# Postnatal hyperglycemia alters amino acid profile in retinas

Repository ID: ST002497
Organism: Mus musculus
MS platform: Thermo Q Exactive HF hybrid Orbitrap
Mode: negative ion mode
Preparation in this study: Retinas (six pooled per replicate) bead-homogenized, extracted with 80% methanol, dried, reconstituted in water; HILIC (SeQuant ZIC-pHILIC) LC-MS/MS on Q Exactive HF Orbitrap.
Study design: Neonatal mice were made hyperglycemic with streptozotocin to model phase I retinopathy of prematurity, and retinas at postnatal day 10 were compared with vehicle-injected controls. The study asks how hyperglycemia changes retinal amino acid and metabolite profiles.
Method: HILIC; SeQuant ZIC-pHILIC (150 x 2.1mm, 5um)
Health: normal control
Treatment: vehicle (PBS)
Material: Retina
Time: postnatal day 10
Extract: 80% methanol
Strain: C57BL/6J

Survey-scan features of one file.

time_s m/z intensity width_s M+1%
153 355.2641 1.6e4 12 -
155 106.0592 8.1e4 24 -
155 848.6037 4.9e4 24 45
155 309.1526 4.4e4 12 -
155 93.0177 4.0e4 65 -
155 180.0768 3.5e4 152 -
155 121.0282 3.5e4 13 -
155 305.2482 3.4e4 15 -
155 846.5876 3.4e4 18 43
155 722.5139 3.2e4 22 -
155 343.2275 3.2e4 15 -
155 125.8979 2.5e4 54 -
155 339.2324 2.3e4 17 -
155 373.0450 2.2e4 17 -
155 315.0749 1.8e4 21 -
156 447.1341 4.7e4 15 -
156 301.2169 3.9e4 16 -
156 345.2432 2.4e4 13 -
158 279.2326 1.5e5 16 18
158 326.3061 1.2e5 18 24
158 116.9273 8.4e4 12 -
158 766.5239 8.4e4 24 43
158 249.1855 6.7e4 11 -
158 295.1369 6.3e4 13 -
158 298.2747 5.9e4 17 -
158 249.1525 4.4e4 11 -
158 436.2449 4.4e4 12 -
158 870.5879 4.1e4 21 -
158 281.1213 4.0e4 13 -
158 297.2431 3.6e4 16 -
158 548.2185 3.4e4 13 -
158 319.2274 3.3e4 14 -
158 449.1499 3.1e4 13 -
158 277.2169 3.1e4 15 -
158 251.2012 2.8e4 11 -
158 143.9145 2.6e4 13 -
158 241.2167 2.5e4 16 -
158 291.1598 2.1e4 10 -
159 295.2274 1.1e5 14 23
159 225.1853 9.2e4 12 16
159 277.1442 8.2e4 14 17
159 248.0795 6.8e4 16 25
159 247.1698 4.4e4 13 -
159 319.1547 3.8e4 12 -
159 293.2119 3.3e4 14 -
159 796.5632 3.2e4 24 -
159 269.2119 3.1e4 17 -
159 235.1697 3.0e4 22 -
159 209.1539 2.8e4 11 -
159 239.1395 2.7e4 104 -
159 241.0717 2.4e4 12 -
159 763.5618 2.3e4 27 -
159 319.1909 2.0e4 14 -
159 330.0458 2.0e4 10 -
161 213.1853 5.1e4 14 -
161 239.1283 5.1e4 11 -
161 239.1647 4.9e4 12 -
161 258.1529 4.8e4 14 -
161 233.1541 4.3e4 23 -
161 121.0283 3.7e4 18 -
161 295.1547 3.2e4 14 -
161 119.0351 3.1e4 35 -
163 309.1704 1.5e5 12 20
163 385.1655 1.3e5 18 24
163 220.1461 4.9e4 12 -
163 241.1804 3.4e4 16 -
163 307.1548 3.3e4 13 -
163 205.1589 2.0e4 18 -
164 244.1371 1.6e5 12 14
164 265.1078 1.5e5 16 -
164 197.1538 1.4e5 12 12
164 106.0599 7.0e4 21 -
164 249.1491 4.9e4 12 -
164 336.1273 3.9e4 10 -
164 327.1803 3.8e4 25 -
164 568.2682 3.2e4 16 -
164 271.2276 3.0e4 13 -
164 296.1322 2.7e4 15 -
164 237.1490 2.4e4 13 -
164 315.2538 2.4e4 15 -
164 288.1272 2.2e4 7 -
164 356.1712 2.1e4 8 -
164 223.1333 2.0e4 16 -
164 243.1960 1.9e4 13 -
164 279.1962 1.9e4 12 -
164 325.1655 1.7e4 15 -
164 524.2985 1.7e4 16 -
165 185.1537 1.5e5 12 11
165 215.9698 6.1e4 11 -
165 241.1439 3.6e4 15 -
165 619.2894 2.7e4 18 -
165 321.1703 2.6e4 10 -
165 217.9669 2.6e4 9 -
165 207.1382 2.3e4 10 -
165 313.2382 2.0e4 13 -
165 107.0555 1.8e4 22 -
165 176.0931 1.7e4 23 -
165 195.1381 1.7e4 13 -
165 127.0388 1.5e4 35 -
167 213.1488 3.5e4 16 -
167 215.1645 3.2e4 22 -
167 211.1332 2.6e4 15 -
167 230.1213 2.1e4 10 -
167 291.1235 1.9e4 8 -
168 183.1381 2.4e4 15 -
170 169.1224 4.0e4 13 -
171 230.9962 8.2e4 10 -
171 256.1008 5.4e4 18 -
171 227.0708 3.5e4 11 -
171 132.8666 3.2e4 60 -
171 196.0243 2.5e4 9 -
171 148.0249 1.7e4 16 -
173 270.1166 1.4e5 10 15
173 524.2784 1.2e5 20 29
173 329.1901 8.7e4 10 15
173 480.3095 6.4e4 21 23
173 155.1067 5.7e4 13 -
173 187.1330 5.2e4 13 -
173 500.2783 4.5e4 18 26
173 163.1117 2.3e4 18 -
173 153.0910 2.2e4 14 -
173 599.3205 1.9e4 16 -
173 277.1078 1.7e4 9 -
173 478.2939 1.6e4 20 -
174 185.1108 6.0e4 14 -
174 166.0394 3.0e4 12 -
174 258.1164 2.3e4 14 -
174 199.1331 2.2e4 15 -
174 249.1128 2.1e4 12 -
174 149.0084 1.7e4 7 -
174 311.1860 1.7e4 13 -
176 223.1809 5.3e4 14 -
176 107.0151 2.7e4 38 -
176 155.0134 2.5e4 9 -
176 174.0238 1.7e4 7 -
176 226.9938 1.5e4 10 -
177 221.0812 6.7e4 10 18
177 556.3256 4.1e4 19 30
177 201.1123 3.6e4 21 -
177 121.0283 3.5e4 15 -
177 177.0910 3.5e4 13 -
177 202.0898 3.2e4 10 -
177 153.0177 2.5e4 10 -
177 133.0115 2.1e4 10 -
177 305.1180 1.7e4 16 -
178 228.0693 8.9e4 10 -
178 173.1173 7.2e4 13 -
180 301.1571 2.5e4 12 -
180 165.0547 2.4e4 12 -
180 227.1282 1.9e4 26 -
180 329.2331 1.7e4 14 -
181 211.1444 5.8e4 12 -
181 452.2781 2.3e4 21 -
181 198.0698 1.8e4 9 -
182 353.2330 2.8e4 12 -
182 89.0416 1.6e4 13 -
184 141.0909 5.7e4 11 -
184 213.0821 2.1e4 9 -
185 242.1756 8.2e4 9 14
185 321.1915 1.9e4 10 -
185 427.1729 1.6e4 12 -
186 185.1173 3.9e4 22 -
188 207.1018 4.1e4 9 -
188 237.1127 2.2e4 9 -
188 179.0704 1.9e4 11 -
189 194.9878 1.0e5 9 -
189 225.0070 7.4e4 9 -
189 514.2845 5.4e4 12 29
189 106.0205 4.4e4 7 -
189 184.9670 3.4e4 19 -
189 225.1125 1.7e4 11 -
190 159.1016 1.2e5 8 -
190 188.0741 3.3e4 9 -
192 188.0377 5.1e4 6 -
193 145.0858 1.0e5 5 -
194 207.0113 1.4e5 10 -
194 185.0268 9.5e4 7 -
194 279.0333 2.3e4 9 -
196 219.9889 1.6e5 7 -
196 171.1016 1.2e5 25 -
196 165.0546 1.1e5 5 -
196 157.0858 8.3e4 5 -
196 917.4805 5.8e4 9 78
198 206.0814 1.4e5 6 -
198 113.3166 1.1e5 15 -
200 353.5462 1.1e5 13 -
200 628.5191 9.5e4 9 -
200 905.0679 8.9e4 15 -
200 226.2686 8.6e4 15 -
200 186.9992 8.2e4 14 -
200 133.8873 7.4e4 15 -
200 112.6524 7.4e4 17 -
200 174.9430 6.2e4 17 -
200 78.2939 4.4e4 11 -
203 213.0886 1.5e5 17 -
203 461.7719 8.2e4 15 -
203 187.0009 6.9e4 8 -
203 226.2714 6.6e4 16 -
203 69.8359 4.6e4 15 -
204 135.0664 1.5e5 11 -
